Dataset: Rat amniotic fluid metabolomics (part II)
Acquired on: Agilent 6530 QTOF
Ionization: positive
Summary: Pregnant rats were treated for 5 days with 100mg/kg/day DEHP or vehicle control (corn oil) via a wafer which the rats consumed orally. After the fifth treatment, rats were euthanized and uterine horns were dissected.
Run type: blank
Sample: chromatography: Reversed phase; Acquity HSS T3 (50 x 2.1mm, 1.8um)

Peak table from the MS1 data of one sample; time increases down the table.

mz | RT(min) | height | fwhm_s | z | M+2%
59.050 | 3.42 | 4.5e3 | 5 | - | -
169.044 | 3.43 | 3.7e3 | 3 | - | -
435.696 | 3.43 | 7.3e3 | 4 | 2 | -
146.118 | 3.44 | 1.5e4 | 5 | 1 | -
280.130 | 3.44 | 7.6e3 | 8 | 1 | -
267.171 | 3.44 | 6.9e3 | 7 | 1 | -
100.113 | 3.44 | 5.4e3 | 5 | - | -
629.269 | 3.45 | 2.1e4 | 6 | 1 | 9
265.025 | 3.45 | 6.4e3 | 7 | 1 | -
261.013 | 3.46 | 2.0e4 | 5 | 1 | 32
130.527 | 3.46 | 1.3e4 | 7 | - | -
151.040 | 3.46 | 1.2e4 | 7 | 2 | -
315.139 | 3.46 | 1.1e4 | 7 | 2 | -
110.012 | 3.46 | 8.0e3 | 7 | - | -
169.046 | 3.46 | 7.1e3 | 4 | 2 | -
80.948 | 3.46 | 6.7e3 | 5 | - | -
271.043 | 3.46 | 4.7e3 | 6 | - | -
163.035 | 3.46 | 4.6e3 | 8 | - | -
200.046 | 3.46 | 4.5e3 | 6 | 2 | -
343.099 | 3.47 | 9.1e3 | 7 | 1 | -
334.120 | 3.47 | 3.5e3 | 5 | - | -
438.046 | 3.47 | 3.3e3 | 7 | 1 | -
61.008 | 3.48 | 1.1e4 | 9 | - | -
86.097 | 3.50 | 3.5e3 | 60 | - | -
253.152 | 3.53 | 3.7e3 | 5 | - | -
595.282 | 3.55 | 2.3e4 | 5 | 1 | 8
217.105 | 3.55 | 1.5e4 | 7 | - | -
573.300 | 3.55 | 9.3e3 | 5 | 1 | 8
245.052 | 3.56 | 3.3e3 | 9 | - | -
146.061 | 3.57 | 1.4e4 | 6 | - | -
243.053 | 3.57 | 9.4e3 | 8 | - | -
651.224 | 3.57 | 6.1e3 | 6 | 1 | 103
161.085 | 3.57 | 5.3e3 | 7 | - | -
223.107 | 3.57 | 4.7e3 | 8 | - | -
197.128 | 3.57 | 3.7e3 | 5 | - | -
159.092 | 3.58 | 1.7e4 | 7 | - | -
132.084 | 3.58 | 9.3e3 | 3 | - | -
413.179 | 3.58 | 8.9e3 | 6 | 1 | -
289.051 | 3.58 | 8.8e3 | 8 | 1 | 33
431.170 | 3.58 | 8.1e3 | 6 | 1 | 69
144.080 | 3.58 | 5.5e3 | 6 | - | -
447.136 | 3.58 | 5.3e3 | 6 | - | -
147.060 | 3.58 | 5.0e3 | 8 | - | -
133.081 | 3.58 | 3.7e3 | 7 | - | -
118.075 | 3.58 | 3.4e3 | 3 | - | -
130.066 | 3.59 | 4.8e3 | 7 | - | -
334.113 | 3.65 | 6.6e3 | 4 | 1 | -
312.130 | 3.65 | 4.0e3 | 8 | - | -
264.629 | 3.71 | 1.2e4 | 5 | 2 | -
166.122 | 3.71 | 5.3e3 | 5 | - | -
139.073 | 3.72 | 1.8e4 | 5 | 1 | -
89.532 | 3.72 | 4.0e3 | 4 | - | -
201.046 | 3.72 | 3.8e3 | 5 | - | -
197.128 | 3.75 | 3.4e3 | 5 | - | -
215.096 | 3.76 | 9.7e3 | 4 | 1 | -
107.542 | 3.76 | 3.9e3 | 6 | - | -
59.050 | 3.77 | 9.9e3 | 5 | - | -
219.055 | 3.78 | 1.6e4 | 5 | 1 | -
399.236 | 3.87 | 2.5e4 | 6 | 1 | 3
242.102 | 3.87 | 9.6e3 | 5 | - | -
185.129 | 3.89 | 2.1e4 | 6 | 1 | -
352.180 | 3.89 | 1.2e4 | 4 | 2 | -
276.136 | 3.90 | 7.6e3 | 5 | - | -
297.157 | 3.96 | 3.9e3 | 4 | 2 | -
320.174 | 4.03 | 4.0e3 | 5 | 3 | -
261.149 | 4.04 | 1.6e4 | 4 | 3 | -
391.220 | 4.04 | 1.2e4 | 4 | 2 | -
244.155 | 4.05 | 6.2e3 | 6 | 1 | -
160.133 | 4.07 | 1.5e4 | 5 | 1 | -
60.082 | 4.09 | 8.7e3 | 5 | - | -
285.101 | 4.09 | 7.6e3 | 7 | - | -
515.263 | 4.10 | 1.2e4 | 5 | 1 | 7
188.071 | 4.10 | 9.7e3 | 6 | - | -
195.114 | 4.13 | 8.1e3 | 5 | 1 | -
333.139 | 4.17 | 3.4e3 | 7 | 1 | -
314.165 | 4.18 | 6.0e3 | 6 | 2 | -
627.322 | 4.18 | 1.2e4 | 5 | 1 | 9
222.428 | 4.18 | 4.2e3 | 6 | 3 | -
309.683 | 4.19 | 1.2e4 | 4 | 2 | -
202.087 | 4.19 | 4.1e3 | 4 | - | -
126.984 | 4.20 | 6.1e3 | 97 | - | -
253.143 | 4.21 | 2.5e4 | 4 | 2 | -
265.026 | 4.21 | 4.9e3 | 5 | 1 | -
320.855 | 4.22 | 6.6e3 | 4 | 3 | -
203.056 | 4.22 | 5.0e3 | 5 | 1 | -
505.279 | 4.22 | 4.0e3 | 4 | 1 | -
194.117 | 4.23 | 8.6e3 | 6 | - | -
136.073 | 4.25 | 1.1e4 | 5 | 1 | -
114.091 | 4.25 | 9.8e3 | 5 | 1 | -
272.047 | 4.26 | 4.4e3 | 6 | - | -
272.045 | 4.28 | 4.1e3 | 7 | - | -
261.145 | 4.29 | 1.7e4 | 10 | 1 | 6
211.057 | 4.29 | 8.6e3 | 5 | - | -
250.065 | 4.29 | 4.8e3 | 5 | - | -
251.071 | 4.30 | 1.0e4 | 9 | 1 | -
215.024 | 4.30 | 8.6e3 | 9 | - | -
226.018 | 4.30 | 4.2e3 | 6 | 1 | -
175.034 | 4.31 | 9.3e3 | 10 | 1 | -
226.016 | 4.31 | 3.8e3 | 7 | - | -
193.095 | 4.33 | 1.3e4 | 5 | - | -
135.102 | 4.33 | 7.2e3 | 5 | - | -
158.117 | 4.37 | 1.7e4 | 3 | 1 | -
147.058 | 4.37 | 1.2e4 | 5 | 1 | -
203.054 | 4.41 | 2.3e4 | 5 | 1 | -
225.103 | 4.41 | 5.4e3 | 4 | 1 | -
247.172 | 4.42 | 4.0e3 | 5 | - | -
416.862 | 4.43 | 7.0e3 | 5 | 3 | -
97.037 | 4.45 | 5.3e3 | 5 | - | -
227.175 | 4.46 | 1.3e4 | 4 | 1 | -
231.170 | 4.46 | 1.2e4 | 6 | 1 | -
198.045 | 4.46 | 7.6e3 | 5 | - | -
126.985 | 4.46 | 6.3e3 | 37 | - | -
267.146 | 4.58 | 4.7e3 | 5 | 2 | -
239.643 | 4.58 | 3.9e3 | 4 | 2 | -
205.793 | 4.64 | 5.9e3 | 4 | 3 | -
308.185 | 4.64 | 4.2e3 | 4 | 2 | -
233.064 | 4.68 | 5.1e3 | 5 | - | -
321.063 | 4.69 | 3.7e3 | 6 | - | -
251.071 | 4.70 | 1.1e4 | 9 | 1 | -
175.034 | 4.70 | 8.8e3 | 8 | 1 | -
226.017 | 4.70 | 4.6e3 | 8 | 1 | -
242.063 | 4.70 | 3.6e3 | 8 | - | -
267.044 | 4.70 | 3.5e3 | 7 | 1 | -
215.023 | 4.71 | 9.1e3 | 10 | - | -
189.531 | 4.71 | 3.8e3 | 6 | 2 | -
275.110 | 4.72 | 4.3e3 | 7 | - | -
333.707 | 4.73 | 1.6e4 | 4 | 2 | -
377.222 | 4.74 | 1.0e4 | 4 | 2 | -
251.819 | 4.75 | 6.2e3 | 4 | 3 | -
155.013 | 4.78 | 1.5e4 | 7 | 1 | -
269.143 | 4.78 | 6.8e3 | 4 | 2 | -
345.850 | 4.78 | 6.7e3 | 4 | 3 | -
273.383 | 4.78 | 6.3e3 | 4 | - | -
325.686 | 4.78 | 4.4e3 | 4 | 2 | -
545.758 | 4.78 | 4.3e3 | 4 | 2 | -
537.774 | 4.79 | 8.3e3 | 4 | 2 | -
259.041 | 4.79 | 5.6e3 | 8 | 1 | -
196.040 | 4.79 | 4.2e3 | 6 | - | -
162.056 | 4.79 | 3.9e3 | 7 | - | -
403.205 | 4.79 | 3.8e3 | 4 | 1 | -
113.986 | 4.79 | 3.8e3 | 7 | - | -
218.015 | 4.80 | 6.3e3 | 8 | - | -
548.765 | 4.82 | 6.6e3 | 6 | 2 | -
239.148 | 4.83 | 4.9e3 | 6 | 1 | -
232.151 | 4.84 | 7.5e3 | 4 | 3 | -
183.099 | 4.88 | 6.3e3 | 9 | - | -
412.741 | 4.90 | 9.4e3 | 4 | 2 | -
284.139 | 4.90 | 8.1e3 | 4 | 2 | -
339.202 | 4.94 | 4.6e3 | 4 | 3 | -
265.797 | 4.95 | 4.2e3 | 4 | - | -
284.186 | 5.02 | 3.4e3 | 4 | - | -
172.977 | 5.03 | 9.6e3 | 97 | - | -
277.133 | 5.03 | 3.5e3 | 4 | - | -
295.129 | 5.03 | 1.8e4 | 9 | 1 | -
126.985 | 5.04 | 6.5e3 | 20 | - | -
194.118 | 5.08 | 3.9e3 | 26 | - | -
132.004 | 5.11 | 3.4e3 | 32 | - | -
142.966 | 5.13 | 3.3e3 | 30 | - | -
167.013 | 5.13 | 9.0e3 | 96 | - | -
192.106 | 5.14 | 4.3e3 | 4 | - | -
141.089 | 5.14 | 4.3e3 | 5 | - | -
259.089 | 5.14 | 3.4e3 | 5 | - | -
268.164 | 5.24 | 2.5e4 | 4 | 1 | 3
201.133 | 5.24 | 1.8e4 | 4 | 1 | 5
173.138 | 5.24 | 1.3e4 | 3 | 1 | -
510.308 | 5.24 | 4.5e3 | 3 | 1 | -
351.859 | 5.24 | 3.9e3 | 4 | 3 | -
263.646 | 5.25 | 6.0e3 | 4 | - | -
462.263 | 5.27 | 3.9e3 | 4 | 1 | -
93.055 | 5.29 | 7.8e3 | 6 | 1 | -
273.076 | 5.31 | 5.8e3 | 6 | - | -
138.062 | 5.32 | 1.4e4 | 6 | - | -
120.054 | 5.32 | 1.3e4 | 5 | - | -
206.058 | 5.32 | 7.1e3 | 7 | - | -
274.083 | 5.33 | 4.0e3 | 7 | - | -
232.995 | 5.36 | 1.1e4 | 7 | 1 | -
309.031 | 5.36 | 6.2e3 | 8 | 1 | -
172.986 | 5.45 | 8.8e3 | 16 | - | -
170.027 | 5.45 | 5.1e3 | 9 | - | -
351.858 | 5.47 | 7.3e3 | 5 | 3 | -
265.159 | 5.49 | 1.0e4 | 5 | 1 | -
291.149 | 5.49 | 9.4e3 | 4 | 1 | -
61.011 | 5.49 | 4.4e3 | 5 | - | -
414.740 | 5.57 | 1.6e4 | 4 | 2 | -
197.130 | 5.59 | 2.3e4 | 5 | 1 | -
315.864 | 5.69 | 5.7e3 | 4 | 3 | -
467.708 | 5.71 | 3.7e3 | 4 | 2 | -
312.142 | 5.72 | 1.3e4 | 4 | 3 | -
459.725 | 5.72 | 4.9e3 | 4 | 2 | -
351.685 | 5.74 | 9.1e3 | 6 | 2 | -
194.119 | 5.79 | 3.7e3 | 46 | - | -
279.042 | 5.88 | 1.3e4 | 4 | 1 | -
158.048 | 5.88 | 1.2e4 | 5 | 2 | -
560.744 | 5.88 | 8.7e3 | 6 | 2 | -
137.536 | 5.88 | 8.1e3 | 5 | - | -
217.071 | 5.88 | 6.0e3 | 6 | 1 | -
234.578 | 5.88 | 4.3e3 | 4 | 2 | -
601.330 | 5.88 | 3.4e3 | 4 | 1 | -
320.068 | 5.89 | 4.5e3 | 4 | 1 | -
319.138 | 5.89 | 5.7e3 | 8 | - | -
143.997 | 5.94 | 3.3e3 | 9 | - | -
158.006 | 5.99 | 5.1e3 | 5 | - | -
283.176 | 6.00 | 1.2e4 | 4 | 1 | -
161.066 | 6.00 | 8.6e3 | 4 | 2 | -
367.129 | 6.00 | 4.2e3 | 4 | - | -
300.202 | 6.00 | 4.2e3 | 4 | - | -
323.699 | 6.02 | 3.6e3 | 5 | 2 | -
500.266 | 6.06 | 1.2e4 | 4 | 3 | -
375.452 | 6.06 | 1.0e4 | 6 | 2 | -
375.702 | 6.06 | 7.7e3 | 4 | 1 | -
245.187 | 6.08 | 2.4e4 | 5 | 1 | -
378.209 | 6.09 | 1.2e4 | 9 | 2 | -
129.983 | 6.10 | 3.9e3 | 36 | - | -
559.309 | 6.15 | 5.3e3 | 4 | 1 | -
263.141 | 6.18 | 1.3e4 | 5 | 1 | -
407.194 | 6.18 | 1.3e4 | 6 | 1 | -
196.063 | 6.21 | 7.3e3 | 7 | 1 | -
391.713 | 6.21 | 3.4e3 | 5 | 2 | -
194.118 | 6.26 | 4.8e3 | 119 | - | -
415.197 | 6.27 | 5.4e3 | 4 | 2 | -
114.128 | 6.32 | 1.0e4 | 5 | 1 | -
319.183 | 6.35 | 4.3e3 | 4 | 3 | -
385.127 | 6.36 | 4.0e3 | 6 | 1 | -
146.062 | 6.36 | 3.4e3 | 4 | - | -
186.054 | 6.37 | 3.3e3 | 5 | - | -
171.100 | 6.38 | 7.9e3 | 7 | 1 | -
255.657 | 6.39 | 1.3e4 | 4 | 2 | -
421.258 | 6.39 | 9.1e3 | 4 | 1 | -
274.630 | 6.39 | 6.2e3 | 4 | 2 | -
375.190 | 6.39 | 4.3e3 | 6 | 3 | -
90.056 | 6.43 | 1.2e4 | 6 | 1 | -
318.146 | 6.43 | 1.1e4 | 4 | 2 | -
508.289 | 6.43 | 1.0e4 | 4 | 1 | -
126.985 | 6.43 | 6.8e3 | 6 | - | -
597.337 | 6.44 | 1.0e4 | 4 | 1 | 8
290.168 | 6.44 | 4.1e3 | 4 | 2 | -
211.131 | 6.55 | 4.2e3 | 4 | - | -
668.373 | 6.57 | 1.7e4 | 4 | 1 | 9
353.664 | 6.57 | 1.3e4 | 4 | 2 | -
236.112 | 6.57 | 8.9e3 | 4 | 3 | -
171.100 | 6.58 | 3.7e3 | 5 | - | -
690.352 | 6.58 | 3.7e3 | 4 | 1 | -
401.186 | 6.59 | 1.2e4 | 9 | 2 | -
265.788 | 6.59 | 1.1e4 | 7 | 3 | -
369.132 | 6.59 | 4.9e3 | 6 | 1 | -
390.196 | 6.60 | 1.1e4 | 7 | - | -
398.178 | 6.60 | 5.9e3 | 7 | 2 | -
329.139 | 6.60 | 3.9e3 | 5 | 1 | -
779.382 | 6.61 | 1.0e4 | 8 | 1 | 11
139.112 | 6.62 | 5.7e3 | 5 | - | -
259.087 | 6.62 | 3.5e3 | 5 | - | -
742.354 | 6.64 | 6.5e3 | 4 | 1 | 14
220.134 | 6.64 | 5.8e3 | 5 | 1 | -
340.198 | 6.64 | 5.2e3 | 5 | 3 | -
143.996 | 6.69 | 3.5e3 | 7 | - | -
129.980 | 6.74 | 3.7e3 | 6 | - | -
366.207 | 6.78 | 1.9e4 | 4 | 2 | -
381.699 | 6.79 | 3.8e3 | 4 | 2 | -
377.142 | 6.84 | 7.1e3 | 5 | 1 | -
198.053 | 6.84 | 3.7e3 | 11 | - | -
255.128 | 6.87 | 6.6e3 | 5 | - | -
264.197 | 6.90 | 1.2e4 | 4 | 1 | -
396.893 | 6.91 | 5.1e3 | 5 | 3 | -
363.163 | 6.93 | 1.3e4 | 5 | 1 | -
500.596 | 6.94 | 4.4e3 | 4 | 3 | -
385.245 | 6.98 | 5.2e3 | 4 | 1 | -
378.212 | 7.00 | 9.4e3 | 4 | 3 | -
260.186 | 7.02 | 2.1e4 | 5 | 1 | -
183.078 | 7.03 | 1.0e4 | 4 | 2 | -
365.153 | 7.03 | 4.3e3 | 4 | - | -
143.998 | 7.03 | 3.6e3 | 21 | - | -
327.202 | 7.04 | 2.0e4 | 4 | 1 | 3
344.229 | 7.04 | 1.4e4 | 4 | 1 | -
528.793 | 7.04 | 8.7e3 | 5 | 2 | -
297.139 | 7.06 | 5.1e3 | 4 | 1 | -
123.526 | 7.07 | 3.3e3 | 6 | - | -
332.667 | 7.14 | 6.8e3 | 5 | 2 | -
260.011 | 7.14 | 3.6e3 | 5 | 1 | -
196.095 | 7.15 | 4.0e3 | 5 | - | -
129.983 | 7.18 | 4.0e3 | 62 | - | -
143.999 | 7.18 | 3.6e3 | 25 | - | -
500.595 | 7.21 | 4.3e3 | 4 | 3 | -
375.698 | 7.22 | 3.7e3 | 4 | 2 | -
279.171 | 7.23 | 4.8e3 | 4 | - | -
215.126 | 7.27 | 7.2e3 | 5 | 1 | -
584.809 | 7.31 | 9.3e3 | 5 | 2 | -
347.161 | 7.31 | 3.4e3 | 4 | 1 | -
211.130 | 7.35 | 4.3e3 | 4 | - | -
283.008 | 7.37 | 9.6e3 | 5 | 1 | 99
143.033 | 7.38 | 4.1e3 | 10 | - | -
206.082 | 7.39 | 1.2e4 | 6 | 1 | -
501.252 | 7.39 | 1.2e4 | 4 | 3 | -
228.064 | 7.39 | 6.8e3 | 6 | 1 | -
533.284 | 7.40 | 4.7e3 | 6 | 2 | -
203.078 | 7.40 | 3.8e3 | 5 | 2 | -
283.133 | 7.41 | 9.4e3 | 5 | 1 | -
329.139 | 7.41 | 8.4e3 | 5 | 1 | -
182.565 | 7.41 | 7.1e3 | 4 | 2 | -
311.128 | 7.41 | 3.6e3 | 5 | 1 | -
375.518 | 7.45 | 1.6e4 | 4 | 3 | -
189.103 | 7.45 | 3.8e3 | 4 | - | -
562.772 | 7.45 | 3.4e3 | 4 | 2 | -
215.126 | 7.48 | 4.5e3 | 8 | - | -
447.584 | 7.53 | 3.9e3 | 32 | - | -
447.250 | 7.57 | 5.3e3 | 29 | - | -
538.785 | 7.60 | 1.4e4 | 5 | 2 | -
549.776 | 7.60 | 6.8e3 | 5 | 2 | -
353.522 | 7.60 | 6.3e3 | 5 | 3 | -
167.104 | 7.60 | 6.1e3 | 5 | - | -
264.197 | 7.63 | 4.9e3 | 5 | 1 | -
147.058 | 7.64 | 6.9e3 | 6 | 1 | -
158.999 | 7.64 | 3.3e3 | 110 | - | -
211.144 | 7.66 | 7.3e3 | 5 | 1 | -
362.242 | 7.70 | 4.4e3 | 9 | 1 | -
221.079 | 7.73 | 5.3e3 | 5 | - | -
421.169 | 7.75 | 5.5e3 | 6 | - | -
244.138 | 7.75 | 4.2e3 | 5 | 2 | -
334.691 | 7.77 | 8.7e3 | 5 | 2 | -
407.190 | 7.85 | 1.5e4 | 4 | 1 | -
559.269 | 7.86 | 3.4e3 | 6 | 3 | -
211.144 | 7.88 | 9.2e3 | 4 | 1 | -
419.954 | 7.88 | 8.6e3 | 5 | - | -
419.704 | 7.88 | 8.2e3 | 5 | 2 | -
239.092 | 7.90 | 4.2e3 | 3 | - | -
450.742 | 7.90 | 4.1e3 | 4 | 2 | -
268.191 | 7.91 | 5.4e3 | 4 | 1 | -
431.741 | 7.92 | 3.6e3 | 5 | 2 | -
240.097 | 7.93 | 3.3e3 | 5 | - | -
450.746 | 7.93 | 3.3e3 | 5 | 2 | -
205.092 | 7.94 | 1.4e4 | 4 | 2 | -
238.100 | 7.94 | 8.5e3 | 5 | - | -
388.254 | 7.95 | 2.0e4 | 4 | 1 | 4
409.179 | 7.95 | 5.9e3 | 4 | - | -
304.214 | 7.95 | 3.9e3 | 3 | - | -
174.149 | 8.03 | 6.0e3 | 5 | 1 | -
156.138 | 8.03 | 5.4e3 | 4 | 1 | -
613.268 | 8.03 | 3.3e3 | 4 | - | -
196.131 | 8.04 | 2.0e4 | 5 | 1 | -
169.120 | 8.05 | 8.0e3 | 5 | 1 | -
622.305 | 8.07 | 4.5e3 | 4 | - | -
622.055 | 8.08 | 4.9e3 | 5 | 2 | -
621.805 | 8.08 | 3.5e3 | 5 | - | -
158.997 | 8.08 | 3.5e3 | 11 | - | -
211.144 | 8.10 | 6.5e3 | 4 | 1 | -
260.680 | 8.12 | 1.9e4 | 5 | 2 | -
506.030 | 8.14 | 6.0e3 | 6 | 2 | -
506.279 | 8.15 | 8.3e3 | 6 | 1 | -
321.673 | 8.16 | 1.7e4 | 5 | 2 | -
419.241 | 8.17 | 8.4e3 | 5 | 1 | -
253.641 | 8.17 | 7.1e3 | 5 | - | -
210.125 | 8.17 | 5.4e3 | 5 | - | -
552.770 | 8.17 | 5.4e3 | 7 | 2 | -
366.844 | 8.18 | 1.5e4 | 5 | 3 | -
378.540 | 8.20 | 1.1e4 | 4 | 3 | -
218.013 | 8.20 | 5.9e3 | 10 | 1 | -
488.764 | 8.25 | 4.5e3 | 5 | 2 | -
197.080 | 8.28 | 3.6e3 | 6 | - | -
158.999 | 8.28 | 3.5e3 | 21 | 1 | -
352.166 | 8.34 | 7.7e3 | 5 | 1 | -
264.085 | 8.34 | 6.7e3 | 5 | 1 | -
579.753 | 8.34 | 4.7e3 | 5 | 2 | -
568.761 | 8.35 | 1.5e4 | 4 | 2 | -
571.769 | 8.35 | 1.5e4 | 4 | 2 | -
360.859 | 8.35 | 1.0e4 | 4 | 3 | -
374.848 | 8.35 | 7.2e3 | 5 | 3 | -
384.499 | 8.35 | 6.6e3 | 5 | - | -
285.135 | 8.35 | 5.5e3 | 5 | - | -
582.761 | 8.35 | 5.3e3 | 4 | 2 | -
384.833 | 8.35 | 7.8e3 | 5 | 3 | -
284.885 | 8.35 | 6.7e3 | 5 | 2 | -
392.161 | 8.35 | 4.0e3 | 4 | 3 | -
107.513 | 8.40 | 7.8e3 | 5 | - | -
198.053 | 8.40 | 6.7e3 | 7 | 1 | -
128.026 | 8.41 | 1.3e4 | 5 | - | -
130.065 | 8.41 | 8.0e3 | 6 | 1 | -
260.024 | 8.41 | 4.7e3 | 4 | - | -
177.073 | 8.43 | 4.9e3 | 7 | 1 | -
318.182 | 8.44 | 5.2e3 | 5 | 1 | -
544.194 | 8.46 | 6.7e3 | 3 | 1 | -
432.105 | 8.49 | 4.9e3 | 8 | 1 | -
213.565 | 8.50 | 1.4e4 | 8 | - | -
427.091 | 8.50 | 1.1e4 | 7 | 1 | -
214.070 | 8.50 | 3.9e3 | 9 | - | -
162.052 | 8.50 | 3.4e3 | 7 | 2 | -
203.078 | 8.50 | 1.8e4 | 8 | 1 | 10
271.081 | 8.50 | 8.6e3 | 5 | 1 | -
741.242 | 8.50 | 6.2e3 | 5 | 2 | -
190.089 | 8.50 | 5.7e3 | 8 | - | -
301.144 | 8.50 | 5.4e3 | 6 | 1 | -
473.114 | 8.50 | 4.2e3 | 8 | - | -
212.585 | 8.50 | 4.0e3 | 7 | - | -
777.241 | 8.50 | 3.6e3 | 6 | - | -
364.176 | 8.51 | 2.4e4 | 6 | 1 | -
265.123 | 8.51 | 1.4e4 | 5 | 1 | -
885.334 | 8.51 | 9.6e3 | 3 | 2 | -
737.254 | 8.51 | 6.9e3 | 5 | 1 | 28
304.123 | 8.51 | 6.4e3 | 5 | 2 | -
773.231 | 8.51 | 5.8e3 | 6 | 1 | 48
297.148 | 8.51 | 4.9e3 | 4 | 1 | -
904.305 | 8.51 | 4.8e3 | 4 | 2 | -
